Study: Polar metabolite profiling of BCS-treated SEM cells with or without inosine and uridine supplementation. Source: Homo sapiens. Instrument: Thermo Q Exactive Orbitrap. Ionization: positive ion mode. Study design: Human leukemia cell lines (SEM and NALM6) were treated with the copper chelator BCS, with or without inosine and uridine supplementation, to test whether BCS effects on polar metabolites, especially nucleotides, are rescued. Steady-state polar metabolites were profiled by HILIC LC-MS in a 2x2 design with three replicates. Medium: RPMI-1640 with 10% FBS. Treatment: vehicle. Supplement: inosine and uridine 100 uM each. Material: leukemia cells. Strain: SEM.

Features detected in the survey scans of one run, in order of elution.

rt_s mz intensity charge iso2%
475 542.069 2.1e5 - -
475 123.040 2.0e5 - -
475 526.432 1.2e5 - -
475 395.995 1.0e5 - -
476 686.096 4.2e5 - -
476 146.092 4.2e5 - -
476 154.100 2.9e5 - -
476 221.003 2.4e5 - -
476 327.008 2.3e5 - -
476 73.790 2.0e5 - -
476 295.211 1.3e5 - -
476 708.488 1.1e5 - -
476 152.033 9.4e4 - -
476 225.039 9.0e4 - -
477 123.055 6.1e5 - -
477 444.379 4.6e5 1 -
477 394.352 1.6e5 - -
477 151.097 1.4e5 - -
477 280.162 1.4e5 - -
477 175.148 1.2e5 - -
477 384.295 1.1e5 - -
477 294.116 1.0e5 - -
477 222.112 9.8e4 - -
477 160.097 9.1e4 - -
477 167.082 8.8e4 - -
477 213.123 7.0e4 - -
477 752.512 7.0e4 - -
478 173.201 2.5e5 - -
478 281.139 1.7e5 - -
478 151.048 1.7e5 - -
478 172.141 1.4e5 - -
478 438.221 8.6e4 - -
479 298.039 4.3e5 - -
479 102.128 3.0e5 - -
479 350.326 1.3e5 - -
479 185.092 1.1e5 - -
479 163.133 1.0e5 - -
481 85.052 3.4e5 - -
481 263.002 2.0e5 - -
481 169.986 1.9e5 - -
481 189.196 1.4e5 - -
481 302.995 1.2e5 - -
481 409.088 8.9e4 - -
482 507.126 4.2e5 - -
482 75.031 1.8e5 - -
482 400.305 9.2e4 - -
483 633.068 4.2e5 - -
483 508.054 2.6e5 - -
483 482.405 1.7e5 - -
483 405.099 1.6e5 - -
483 164.143 1.6e5 - -
483 133.058 1.0e5 - -
484 278.087 5.6e5 - -
484 398.032 3.9e5 - -
484 365.071 3.9e5 - -
484 92.016 3.0e5 - -
484 289.053 3.0e5 - -
484 470.076 2.6e5 - -
484 108.011 2.5e5 - -
484 200.068 1.3e5 - -
484 84.065 1.1e5 - -
484 84.024 9.0e4 - -
485 773.076 4.0e5 - -
485 363.052 2.7e5 - -
485 127.021 2.3e5 - -
485 264.071 2.1e5 - -
485 449.050 1.8e5 - -
485 127.019 1.5e5 - -
485 202.180 1.3e5 - -
486 523.048 4.4e5 - -
486 85.028 3.9e5 - -
486 132.057 3.9e5 - -
486 351.055 3.2e5 - -
486 102.074 2.5e5 - -
486 369.085 2.4e5 - -
486 310.039 2.4e5 - -
486 285.057 2.1e5 - -
486 485.075 2.1e5 - -
486 347.097 1.9e5 - -
486 387.052 1.9e5 - -
486 253.032 1.8e5 - -
486 143.049 1.7e5 - -
486 80.049 1.5e5 - -
486 297.081 1.4e5 - -
486 848.131 1.2e5 - -
486 439.034 1.1e5 - -
487 322.076 2.7e5 - -
487 273.018 2.7e5 - -
487 611.085 2.4e5 - -
487 501.066 1.8e5 - -
487 454.119 1.7e5 - -
487 376.067 1.7e5 - -
487 190.119 1.6e5 - -
487 775.071 1.6e5 - -
489 459.074 3.3e5 - -
489 389.011 2.7e5 - -
489 337.073 2.6e5 - -
489 666.130 2.1e5 - -
489 103.955 1.5e5 - -
490 394.078 6.5e5 1 -
490 473.119 3.6e5 - -
490 433.094 3.5e5 - -
490 758.080 2.7e5 - -
490 274.092 1.7e5 - -
490 126.017 1.6e5 - -
490 155.045 1.3e5 - -
490 422.337 1.2e5 - -
490 286.113 1.1e5 - -
490 323.145 8.9e4 - -
491 398.016 4.1e5 - -
491 301.114 3.4e5 - -
491 375.052 3.1e5 - -
491 291.068 2.9e5 - -
491 506.072 2.6e5 - -
491 399.033 2.5e5 - -
491 540.044 2.2e5 - -
491 500.055 1.8e5 - -
491 472.129 1.5e5 - -
492 347.058 5.0e5 - -
492 234.080 4.6e5 - -
492 133.069 4.1e5 - -
492 324.092 3.2e5 - -
492 568.060 2.1e5 - -
492 130.034 2.1e5 - -
492 232.081 2.0e5 - -
492 393.082 1.9e5 - -
492 235.634 1.9e5 - -
492 217.082 1.8e5 - -
492 417.067 1.7e5 - -
492 415.063 1.6e5 - -
492 349.074 1.5e5 - -
492 164.055 1.3e5 - -
492 141.021 1.3e5 - -
492 173.092 1.2e5 - -
492 78.067 1.2e5 - -
492 236.076 1.2e5 - -
492 213.160 1.1e5 - -
492 292.102 8.9e4 - -
493 293.097 4.5e5 - -
493 215.066 4.4e5 - -
493 385.043 3.9e5 - -
493 130.061 3.1e5 - -
493 154.050 2.0e5 - -
493 233.046 1.9e5 - -
493 115.039 1.8e5 - -
493 147.056 1.5e5 - -
493 138.055 1.4e5 - -
493 96.016 1.3e5 - -
494 200.025 4.0e5 - -
494 204.044 3.4e5 - -
494 416.060 3.3e5 - -
494 179.044 2.9e5 - -
494 177.048 1.5e5 - -
494 176.055 1.5e5 - -
494 150.027 1.4e5 - -
494 426.124 1.3e5 - -
494 155.015 1.3e5 - -
494 218.996 1.1e5 - -
495 159.029 5.1e5 - -
495 214.032 5.0e5 - -
495 113.023 4.8e5 - -
495 742.092 4.8e5 - -
495 435.020 4.3e5 - -
495 461.016 3.5e5 - -
495 335.091 3.4e5 - -
495 360.149 3.3e5 - -
495 218.066 2.5e5 - -
495 400.016 2.2e5 - -
495 284.097 1.8e5 - -
495 693.134 1.1e5 - -
495 180.087 1.0e5 - -
495 175.006 8.5e4 - -
497 567.056 4.3e5 - -
497 321.092 3.8e5 - -
497 566.060 3.1e5 - -
497 253.091 2.9e5 - -
497 97.028 2.5e5 - -
497 338.085 2.2e5 - -
497 214.995 1.9e5 - -
497 477.083 1.8e5 - -
497 395.027 1.7e5 - -
497 370.097 1.2e5 - -
497 101.016 1.1e5 - -
497 168.069 1.0e5 - -
498 146.045 5.5e5 - -
498 293.084 4.4e5 - -
498 347.071 4.3e5 - -
498 245.077 4.2e5 - -
498 111.008 3.7e5 - -
498 257.076 3.4e5 - -
498 323.060 2.9e5 - -
498 380.088 2.8e5 - -
498 329.047 2.7e5 - -
498 329.061 2.3e5 - -
498 197.056 2.1e5 - -
498 111.055 2.1e5 - -
498 321.079 2.0e5 - -
498 812.611 1.6e5 - -
498 272.043 1.3e5 - -
498 258.061 1.2e5 - -
